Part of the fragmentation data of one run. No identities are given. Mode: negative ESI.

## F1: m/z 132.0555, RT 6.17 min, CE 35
64.0181 / 10%
67.0289 / 70%
70.0947 / 7%
77.0132 / 19%
81.0445 / 23%
91.0289 / 100%
93.0000 / 15%
98.9445 / 8%
105.0446 / 43%
132.0556 / 90%

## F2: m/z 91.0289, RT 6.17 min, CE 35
50.0024 / 28%
59.0126 / 21%
59.9661 / 8%
64.0181 / 5%
65.0132 / 4%
70.0498 / 4%
74.9896 / 62%
75.9610 / 13%
79.9820 / 4%
91.0289 / 100%

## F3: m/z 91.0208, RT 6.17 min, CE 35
50.0024 / 36%
54.0505 / 5%
59.0126 / 32%
59.9661 / 12%
64.0181 / 7%
69.9785 / 5%
70.0964 / 7%
74.9895 / 100%
75.9611 / 18%
91.0209 / 43%

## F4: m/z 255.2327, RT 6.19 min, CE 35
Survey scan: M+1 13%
255.2328 / 100%

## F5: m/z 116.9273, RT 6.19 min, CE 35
73.0283 / 2%
90.0085 / 1%
99.9245 / 17%
116.9273 / 100%

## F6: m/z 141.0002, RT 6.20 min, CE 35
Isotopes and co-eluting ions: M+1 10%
63.9612 / 98%
74.9925 / 43%
76.0324 / 17%
91.0702 / 15%
96.8663 / 18%
102.0080 / 21%
141.0004 / 100%

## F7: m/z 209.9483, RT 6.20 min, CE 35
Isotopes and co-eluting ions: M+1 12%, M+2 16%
61.9871 / 100%
141.0005 / 17%
156.0115 / 16%
209.9485 / 49%

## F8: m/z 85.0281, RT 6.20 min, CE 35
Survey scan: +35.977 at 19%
65.0918 / 7%
68.9551 / 26%
70.0864 / 7%
85.0283 / 100%

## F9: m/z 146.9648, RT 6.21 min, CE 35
61.9871 / 100%

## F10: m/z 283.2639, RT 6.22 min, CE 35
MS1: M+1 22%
61.9871 / 1%
283.2641 / 100%

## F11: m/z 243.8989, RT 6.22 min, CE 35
61.9871 / 100%
197.9058 / 27%
243.8990 / 29%

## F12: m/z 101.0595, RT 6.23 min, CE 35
56.9946 / 20%
58.0287 / 12%
60.9919 / 12%
61.9871 / 16%
71.9735 / 5%
84.9500 / 6%
101.0596 / 100%

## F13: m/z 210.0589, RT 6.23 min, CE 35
61.9871 / 100%
64.9690 / 4%
141.0006 / 21%
156.0116 / 19%
210.0589 / 29%

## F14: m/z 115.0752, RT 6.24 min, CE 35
59.0127 / 5%
67.9440 / 4%
71.0126 / 9%
71.0490 / 18%
73.0394 / 8%
102.0607 / 4%
115.0753 / 100%

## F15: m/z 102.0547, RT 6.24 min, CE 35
61.9871 / 90%
73.0282 / 63%
75.9927 / 6%
102.0548 / 100%

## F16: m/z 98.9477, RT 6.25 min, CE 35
82.9529 / 3%
88.9202 / 1%
98.9478 / 100%

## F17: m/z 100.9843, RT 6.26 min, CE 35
56.9945 / 100%
58.0286 / 50%
60.9918 / 53%
64.9146 / 22%

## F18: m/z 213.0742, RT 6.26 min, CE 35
63.9612 / 9%
64.9690 / 20%
92.0494 / 3%
93.0527 / 3%
136.0427 / 2%
141.0005 / 3%
142.0041 / 4%
147.0999 / 7%
149.1155 / 12%
213.0780 / 100%

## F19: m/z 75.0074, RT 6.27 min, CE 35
53.7793 / 4%
59.4636 / 4%
59.9661 / 19%
70.4000 / 5%
73.4368 / 4%
75.0076 / 100%

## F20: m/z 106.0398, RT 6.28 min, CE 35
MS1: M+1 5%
59.9953 / 15%
64.0180 / 10%
65.0133 / 16%
69.9866 / 1%
70.0842 / 1%
79.0290 / 1%
80.0817 / 1%
103.9190 / 1%
106.0399 / 100%

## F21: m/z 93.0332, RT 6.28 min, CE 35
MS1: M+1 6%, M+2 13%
61.9197 / 1%
65.0133 / 2%
65.0385 / 2%
65.9973 / 1%
73.0103 / 4%
74.9895 / 1%
82.9771 / 1%
93.0333 / 100%

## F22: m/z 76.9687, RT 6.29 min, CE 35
59.9660 / 4%
59.9841 / 1%
76.9688 / 100%

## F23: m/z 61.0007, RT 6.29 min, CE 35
60.9919 / 100%

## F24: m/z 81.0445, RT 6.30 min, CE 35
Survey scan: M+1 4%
64.0181 / 5%
65.0133 / 17%
81.0446 / 100%

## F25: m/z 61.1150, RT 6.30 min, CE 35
60.9919 / 100%

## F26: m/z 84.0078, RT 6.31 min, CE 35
70.0452 / 96%
70.1046 / 100%
70.9320 / 93%

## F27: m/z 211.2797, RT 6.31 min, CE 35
63.9612 / 53%
64.9690 / 100%
92.0493 / 30%
93.0333 / 4%
136.0428 / 21%
141.0005 / 36%
146.0965 / 33%
148.1122 / 56%
156.0116 / 17%

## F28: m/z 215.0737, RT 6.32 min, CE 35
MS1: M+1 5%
65.9570 / 9%
66.9648 / 22%
93.0527 / 4%
138.0387 / 3%
142.9966 / 3%
143.9998 / 5%
144.0081 / 5%
147.0999 / 9%
149.1156 / 13%
215.0736 / 100%

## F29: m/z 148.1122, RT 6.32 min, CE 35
61.9871 / 29%
62.9842 / 22%
65.0132 / 18%
73.0967 / 13%
92.0492 / 54%
125.1600 / 15%
146.0966 / 64%
148.1122 / 100%

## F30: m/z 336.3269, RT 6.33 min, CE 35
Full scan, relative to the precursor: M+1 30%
58.0286 / 5%
61.9871 / 4%
75.0884 / 3%
129.0542 / 3%
185.7904 / 2%
222.0816 / 5%
222.0921 / 4%
274.8812 / 6%
318.8882 / 5%
336.3274 / 100%

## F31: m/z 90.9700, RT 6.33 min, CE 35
50.0024 / 40%
59.0126 / 20%
59.9661 / 16%
65.0134 / 6%
74.9896 / 81%
75.9610 / 8%
90.9701 / 100%

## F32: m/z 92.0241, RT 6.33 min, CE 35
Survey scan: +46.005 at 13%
61.9727 / 6%
65.0133 / 100%
71.9597 / 6%
75.9887 / 7%
92.0241 / 73%

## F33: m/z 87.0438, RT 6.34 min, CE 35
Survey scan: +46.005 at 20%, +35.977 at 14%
53.2737 / 3%
73.2792 / 4%
74.5434 / 4%
80.1035 / 4%
87.0439 / 100%

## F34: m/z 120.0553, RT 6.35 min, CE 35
61.9872 / 21%
67.0909 / 4%
70.0015 / 4%
103.9188 / 6%
120.0556 / 100%

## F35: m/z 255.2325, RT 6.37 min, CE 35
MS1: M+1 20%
219.0757 / 1%
255.2328 / 100%

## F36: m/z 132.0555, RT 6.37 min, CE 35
65.0134 / 28%
67.0290 / 74%
70.0515 / 15%
73.0821 / 15%
77.0133 / 21%
81.0444 / 16%
91.0289 / 100%
93.0000 / 26%
105.0446 / 26%
132.0556 / 99%

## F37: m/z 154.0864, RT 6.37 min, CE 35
66.0336 / 5%
69.9275 / 3%
82.9789 / 3%
124.8900 / 6%
127.0754 / 4%
154.0865 / 100%

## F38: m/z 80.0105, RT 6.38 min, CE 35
50.4512 / 70%
62.5528 / 63%
63.9612 / 100%
70.1148 / 76%
70.1410 / 70%
73.1687 / 68%

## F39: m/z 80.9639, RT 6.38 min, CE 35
64.0181 / 10%
65.0133 / 37%
80.9640 / 100%

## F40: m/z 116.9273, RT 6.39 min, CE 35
71.0490 / 1%
73.0282 / 2%
99.9246 / 19%
116.9274 / 100%

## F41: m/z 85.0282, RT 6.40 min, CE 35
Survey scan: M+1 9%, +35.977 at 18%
68.9551 / 25%
69.9043 / 8%
73.0219 / 8%
73.0447 / 7%
85.0282 / 100%

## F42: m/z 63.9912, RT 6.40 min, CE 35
63.9612 / 1%
63.9914 / 100%

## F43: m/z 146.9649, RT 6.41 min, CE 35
61.9871 / 100%

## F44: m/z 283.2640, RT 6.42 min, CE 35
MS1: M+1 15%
61.9870 / 1%
283.2642 / 100%

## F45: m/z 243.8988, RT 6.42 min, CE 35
61.9871 / 100%
197.9057 / 28%
243.8992 / 26%

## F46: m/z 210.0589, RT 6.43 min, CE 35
61.9871 / 86%
63.9613 / 11%
64.9691 / 15%
92.0493 / 10%
103.9191 / 4%
141.0006 / 71%
156.0116 / 65%
210.0590 / 100%

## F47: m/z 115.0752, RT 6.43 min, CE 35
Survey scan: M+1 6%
59.0125 / 4%
71.0127 / 8%
71.0491 / 14%
73.0395 / 8%
88.8945 / 4%
97.9301 / 6%
115.0752 / 100%

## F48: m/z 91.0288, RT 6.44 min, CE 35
50.0024 / 22%
58.0804 / 2%
59.0126 / 8%
59.9660 / 6%
74.9895 / 47%
75.9611 / 8%
80.1001 / 3%
80.1104 / 3%
87.9194 / 2%
91.0289 / 100%

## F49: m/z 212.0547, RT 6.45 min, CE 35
63.9612 / 46%
64.9691 / 100%
92.0494 / 31%
136.0428 / 22%
141.0006 / 42%
146.0966 / 35%
148.1122 / 65%
156.0116 / 16%

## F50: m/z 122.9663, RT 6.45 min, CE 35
56.9946 / 44%
58.0287 / 16%
59.9841 / 16%
62.0208 / 13%
81.0446 / 100%
82.0286 / 42%

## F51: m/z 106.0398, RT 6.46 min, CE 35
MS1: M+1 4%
59.9953 / 13%
64.0180 / 11%
65.0133 / 16%
103.9190 / 1%
106.0398 / 100%

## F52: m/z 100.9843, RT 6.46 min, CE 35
56.9945 / 100%
58.0286 / 57%
60.9919 / 55%
61.9871 / 24%
80.0947 / 27%
83.9556 / 24%
92.1224 / 23%

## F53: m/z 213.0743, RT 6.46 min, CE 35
63.9612 / 10%
64.9690 / 20%
92.0493 / 3%
93.0527 / 3%
136.0428 / 3%
141.0005 / 3%
142.0042 / 5%
147.0999 / 7%
149.1155 / 11%
213.0779 / 100%

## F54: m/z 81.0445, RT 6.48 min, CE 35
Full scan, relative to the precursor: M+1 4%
64.0180 / 5%
65.0133 / 17%
81.0446 / 100%

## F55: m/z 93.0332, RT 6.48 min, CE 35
65.0133 / 1%
65.0385 / 2%
65.9972 / 1%
73.0102 / 4%
74.9895 / 1%
93.0333 / 100%

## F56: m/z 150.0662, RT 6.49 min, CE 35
65.0133 / 24%
67.0290 / 100%
67.0406 / 22%
81.0446 / 29%
82.0287 / 26%
91.0289 / 37%
103.9191 / 41%
108.0555 / 84%
109.0394 / 94%
150.0663 / 59%

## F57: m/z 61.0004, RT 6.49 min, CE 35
60.9919 / 100%

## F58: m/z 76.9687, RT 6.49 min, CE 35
59.9661 / 4%
59.9840 / 3%
76.9688 / 100%

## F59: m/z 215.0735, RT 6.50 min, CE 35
65.9570 / 12%
66.9648 / 21%
93.0528 / 4%
138.0384 / 3%
142.9964 / 4%
143.9998 / 6%
144.0079 / 4%
147.0998 / 8%
149.1154 / 14%
215.0735 / 100%

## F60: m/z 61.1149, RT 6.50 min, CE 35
60.9919 / 100%

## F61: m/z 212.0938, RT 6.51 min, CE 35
63.9612 / 50%
64.9690 / 100%
92.0493 / 29%
136.0427 / 22%
141.0005 / 38%
146.0965 / 39%
148.1122 / 65%
156.0116 / 19%

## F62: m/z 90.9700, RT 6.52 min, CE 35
50.0024 / 28%
59.0126 / 12%
59.9661 / 14%
64.0180 / 8%
73.0288 / 4%
74.9895 / 63%
75.9610 / 13%
90.9701 / 100%

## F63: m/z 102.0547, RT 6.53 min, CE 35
60.9584 / 5%
61.9871 / 81%
61.9888 / 10%
73.0282 / 69%
102.0548 / 100%

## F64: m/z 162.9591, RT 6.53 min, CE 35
56.9946 / 100%
61.9871 / 24%
82.0398 / 8%
101.0229 / 4%
121.0507 / 16%
122.9665 / 39%
140.9771 / 33%
162.9592 / 11%

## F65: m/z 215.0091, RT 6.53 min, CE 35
65.9570 / 15%
66.9648 / 31%
93.0527 / 7%
138.0387 / 4%
142.9964 / 5%
143.9998 / 8%
144.0077 / 5%
147.0999 / 11%
149.1155 / 23%
215.0093 / 100%

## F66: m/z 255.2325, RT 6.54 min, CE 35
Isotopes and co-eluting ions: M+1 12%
255.2329 / 100%

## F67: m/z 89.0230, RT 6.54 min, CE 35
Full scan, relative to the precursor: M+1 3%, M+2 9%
63.9291 / 1%
71.0127 / 3%
74.9670 / 1%
87.0075 / 2%
89.0232 / 100%

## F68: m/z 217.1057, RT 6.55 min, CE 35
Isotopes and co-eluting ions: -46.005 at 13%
80.0216 / 83%
120.9652 / 77%
130.9755 / 94%
144.0088 / 69%
145.0111 / 100%

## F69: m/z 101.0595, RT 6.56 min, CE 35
56.9945 / 24%
58.0287 / 5%
60.0299 / 5%
60.9919 / 8%
61.9591 / 5%
61.9871 / 12%
65.0878 / 5%
84.9500 / 7%
90.8982 / 5%
101.0595 / 100%

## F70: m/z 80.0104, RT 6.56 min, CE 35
53.0324 / 84%
59.9252 / 93%
66.9700 / 83%
75.9467 / 100%

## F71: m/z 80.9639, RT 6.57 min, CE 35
64.0180 / 11%
65.0133 / 37%
80.9639 / 100%

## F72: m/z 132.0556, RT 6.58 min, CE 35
67.0289 / 73%
77.0134 / 21%
81.0444 / 15%
89.9628 / 10%
91.0290 / 100%
93.0001 / 25%
105.0445 / 32%
132.0557 / 68%

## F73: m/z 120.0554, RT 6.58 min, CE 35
61.9871 / 21%
65.0136 / 4%
112.9125 / 4%
120.0556 / 100%

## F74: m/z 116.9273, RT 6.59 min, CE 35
71.0490 / 1%
73.0283 / 1%
99.9246 / 18%
116.9274 / 100%

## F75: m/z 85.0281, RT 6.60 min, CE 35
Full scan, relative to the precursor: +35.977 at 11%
68.9551 / 16%
73.0364 / 6%
85.0283 / 100%

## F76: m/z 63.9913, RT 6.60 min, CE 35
63.9612 / 2%
63.9914 / 100%
63.9994 / 16%

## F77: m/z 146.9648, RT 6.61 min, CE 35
61.9871 / 100%

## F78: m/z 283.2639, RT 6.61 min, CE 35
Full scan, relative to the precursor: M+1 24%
283.2642 / 100%

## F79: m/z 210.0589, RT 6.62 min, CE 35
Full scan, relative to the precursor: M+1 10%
61.9871 / 13%
63.9612 / 13%
64.9690 / 16%
92.0494 / 8%
141.0006 / 68%
146.0968 / 3%
156.0116 / 63%
210.0590 / 100%

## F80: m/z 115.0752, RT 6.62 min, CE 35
59.0126 / 5%
71.0126 / 4%
71.0490 / 16%
73.0396 / 13%
91.0121 / 5%
97.9302 / 16%
115.0753 / 100%

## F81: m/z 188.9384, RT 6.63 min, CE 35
56.9946 / 90%
59.9840 / 15%
61.9871 / 8%
102.0551 / 4%
147.0666 / 5%
162.9592 / 5%
188.9387 / 100%

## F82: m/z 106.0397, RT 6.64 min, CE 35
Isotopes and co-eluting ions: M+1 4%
59.9953 / 18%
64.0180 / 10%
65.0133 / 12%
103.9191 / 1%
106.0398 / 100%

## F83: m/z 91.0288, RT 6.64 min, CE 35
50.0024 / 23%
59.0127 / 9%
59.9661 / 10%
64.0181 / 4%
65.0133 / 4%
71.0926 / 4%
74.9896 / 63%
75.9610 / 9%
79.9627 / 5%
91.0290 / 100%

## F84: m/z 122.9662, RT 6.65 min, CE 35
53.0639 / 22%
56.9946 / 100%
59.9840 / 36%
73.8988 / 23%
80.0824 / 27%
81.0446 / 95%
82.0285 / 33%
95.0127 / 27%
97.9296 / 24%
99.9516 / 25%

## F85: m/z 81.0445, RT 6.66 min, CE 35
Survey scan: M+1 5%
64.0180 / 6%
65.0133 / 19%
81.0446 / 100%

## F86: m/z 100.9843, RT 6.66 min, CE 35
54.0208 / 26%
56.9946 / 100%
58.0286 / 28%
60.9919 / 63%
61.9871 / 32%
70.0236 / 22%

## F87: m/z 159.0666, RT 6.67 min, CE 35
61.9871 / 72%
65.0133 / 14%
78.9176 / 100%
93.0527 / 18%
106.0399 / 10%
115.0753 / 22%
118.9410 / 17%
132.0558 / 12%
136.9516 / 11%
159.0666 / 25%

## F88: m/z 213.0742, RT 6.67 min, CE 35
63.9612 / 9%
64.9690 / 20%
92.0493 / 3%
93.0527 / 3%
136.0427 / 3%
141.0005 / 3%
142.0042 / 5%
147.0999 / 7%
149.1155 / 11%
213.0780 / 100%

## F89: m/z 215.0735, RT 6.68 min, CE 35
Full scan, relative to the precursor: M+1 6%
65.9570 / 10%
66.9648 / 22%
93.0526 / 3%
138.0387 / 3%
142.9963 / 5%
143.9998 / 5%
144.0081 / 4%
147.0999 / 9%
149.1155 / 13%
215.0736 / 100%

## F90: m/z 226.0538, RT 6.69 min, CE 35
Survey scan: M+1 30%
57.0334 / 100%
61.9871 / 25%
64.9691 / 5%
92.0493 / 10%
141.0005 / 22%
156.0116 / 92%
223.8661 / 5%
223.8772 / 4%
226.0539 / 54%

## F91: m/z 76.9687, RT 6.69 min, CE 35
59.9660 / 4%
59.9840 / 2%
76.9688 / 100%

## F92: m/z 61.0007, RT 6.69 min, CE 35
60.9918 / 100%

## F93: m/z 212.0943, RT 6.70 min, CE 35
63.9612 / 44%
64.9690 / 100%
92.0493 / 25%
134.0270 / 5%
136.0427 / 21%
141.0005 / 39%
146.0965 / 34%
148.1122 / 59%
156.0115 / 19%

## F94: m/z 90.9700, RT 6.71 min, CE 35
50.0024 / 24%
59.0126 / 4%
59.9660 / 10%
62.0325 / 3%
64.0181 / 7%
65.0131 / 5%
74.9895 / 51%
75.9608 / 10%
77.9461 / 4%
90.9701 / 100%

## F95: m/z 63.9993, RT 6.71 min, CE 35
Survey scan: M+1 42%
63.9613 / 1%
63.9914 / 100%
63.9994 / 19%

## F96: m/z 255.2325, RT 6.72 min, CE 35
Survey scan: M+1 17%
255.2328 / 100%

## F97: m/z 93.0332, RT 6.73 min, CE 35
65.0384 / 2%
67.0104 / 1%
69.9842 / 1%
72.9814 / 1%
73.0102 / 3%
73.0305 / 1%
74.9894 / 1%
93.0333 / 100%

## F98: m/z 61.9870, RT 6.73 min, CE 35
61.9871 / 100%
61.9951 / 17%

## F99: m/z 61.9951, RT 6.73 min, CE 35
61.9871 / 100%
61.9951 / 17%

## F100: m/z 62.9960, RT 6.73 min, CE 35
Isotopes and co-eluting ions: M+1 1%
60.9919 / 1%
62.9961 / 100%

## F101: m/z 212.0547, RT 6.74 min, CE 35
63.9612 / 46%
64.9690 / 100%
92.0493 / 27%
136.0427 / 23%
141.0005 / 39%
146.0965 / 35%
148.1122 / 59%
156.0115 / 19%

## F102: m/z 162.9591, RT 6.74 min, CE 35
56.9945 / 100%
59.0126 / 5%
61.9871 / 15%
101.0231 / 5%
121.0509 / 13%
122.9664 / 42%
136.0506 / 4%
140.9770 / 32%
162.9591 / 11%

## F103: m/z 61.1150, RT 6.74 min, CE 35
60.9918 / 100%

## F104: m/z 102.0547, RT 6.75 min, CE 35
54.0179 / 6%
61.9871 / 84%
73.0282 / 62%
102.0547 / 100%

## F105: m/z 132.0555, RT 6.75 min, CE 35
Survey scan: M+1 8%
55.0500 / 7%
59.9392 / 7%
64.0180 / 11%
67.0289 / 58%
77.0132 / 13%
81.0445 / 14%
91.0289 / 100%
93.0001 / 25%
105.0446 / 31%
132.0557 / 61%

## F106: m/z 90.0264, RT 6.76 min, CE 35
60.1765 / 3%
61.3601 / 3%
63.1914 / 3%
63.6107 / 3%
64.5715 / 3%
67.5066 / 3%
70.1255 / 3%
72.0160 / 4%
90.0265 / 100%

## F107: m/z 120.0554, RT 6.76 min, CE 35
61.9871 / 11%
70.0264 / 3%
79.9899 / 3%
120.0556 / 100%

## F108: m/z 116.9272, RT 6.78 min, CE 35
57.0333 / 1%
71.0491 / 1%
73.0283 / 1%
90.0084 / 1%
99.9245 / 19%
116.9273 / 100%

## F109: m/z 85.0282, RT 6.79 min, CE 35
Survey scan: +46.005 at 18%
61.9992 / 6%
62.0011 / 6%
62.0779 / 6%
68.9550 / 23%
85.0282 / 100%

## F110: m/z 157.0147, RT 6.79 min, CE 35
65.0133 / 3%
74.9926 / 3%
78.9722 / 4%
79.9799 / 6%
90.9701 / 55%
92.0493 / 17%
93.0527 / 60%
115.0290 / 4%
130.0400 / 12%
157.0152 / 100%

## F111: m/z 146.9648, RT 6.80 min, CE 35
61.9871 / 100%

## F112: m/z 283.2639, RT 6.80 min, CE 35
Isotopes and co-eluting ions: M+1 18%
61.9871 / 1%
283.2641 / 100%

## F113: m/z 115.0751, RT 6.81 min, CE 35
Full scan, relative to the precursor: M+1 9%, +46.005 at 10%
59.0126 / 7%
62.0258 / 5%
63.9484 / 4%
71.0127 / 11%
71.0490 / 10%
73.0395 / 11%
97.9301 / 8%
115.0753 / 100%

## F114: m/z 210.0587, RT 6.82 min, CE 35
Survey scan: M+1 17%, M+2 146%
61.9871 / 37%
63.9612 / 14%
64.9690 / 15%
92.0492 / 8%
141.0005 / 66%
156.0115 / 60%
183.0671 / 3%
210.0589 / 100%

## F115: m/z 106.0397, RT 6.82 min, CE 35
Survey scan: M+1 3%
59.9953 / 11%
64.0180 / 10%
65.0133 / 15%
79.0288 / 1%
103.9190 / 1%
106.0398 / 100%

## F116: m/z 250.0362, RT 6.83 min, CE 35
57.9329 / 14%
57.9386 / 14%
61.9871 / 40%
79.8901 / 17%
166.0535 / 100%
210.0744 / 24%
219.1471 / 40%
234.7570 / 15%

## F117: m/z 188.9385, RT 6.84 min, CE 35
56.9946 / 90%
59.9840 / 16%
65.0132 / 4%
106.0398 / 6%
147.0668 / 9%
188.9387 / 100%

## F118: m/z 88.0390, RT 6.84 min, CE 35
65.0011 / 14%
70.1012 / 15%
71.0126 / 21%
85.9351 / 14%
88.0391 / 100%

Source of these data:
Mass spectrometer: Q Exactive
Method: HILIC negative mode DDA
Run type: blank
Title: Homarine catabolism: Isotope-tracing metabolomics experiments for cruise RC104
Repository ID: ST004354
